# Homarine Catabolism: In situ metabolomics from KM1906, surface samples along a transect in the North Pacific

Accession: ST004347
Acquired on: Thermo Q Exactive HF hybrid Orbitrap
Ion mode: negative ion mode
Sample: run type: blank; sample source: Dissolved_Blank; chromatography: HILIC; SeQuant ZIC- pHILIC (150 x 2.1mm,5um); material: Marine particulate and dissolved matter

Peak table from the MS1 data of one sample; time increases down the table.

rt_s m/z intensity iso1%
848 121.040 7.1e4 -
848 297.918 6.4e4 -
848 97.040 5.4e4 -
848 78.966 4.4e4 -
849 117.018 7.3e4 -
850 96.969 1.4e5 -
851 320.896 1.0e5 -
851 150.962 6.5e4 -
853 124.051 6.9e4 -
853 121.044 5.4e4 -
854 256.237 6.9e4 -
855 198.954 9.5e4 -
855 77.968 5.5e4 -
855 195.906 3.9e4 -
857 264.900 5.6e4 -
858 262.954 3.0e5 -
858 158.934 2.8e5 -
858 258.894 6.9e4 -
858 183.988 6.0e4 -
858 287.954 5.2e4 -
859 288.950 2.9e5 -
859 340.931 1.4e5 -
859 210.972 1.3e5 -
859 314.889 7.9e4 -
859 224.907 1.6e5 -
859 236.912 1.5e5 -
859 274.897 8.8e4 -
859 366.928 7.0e4 -
859 124.066 4.5e4 -
860 192.910 1.0e5 -
860 208.937 6.2e4 -
861 260.874 2.8e5 -
861 348.904 2.2e5 -
861 105.045 1.2e5 -
861 149.046 8.8e4 -
861 123.998 4.9e4 -
862 358.842 1.4e5 -
862 452.878 7.3e4 -
862 380.823 6.3e4 -
863 212.235 3.2e5 -
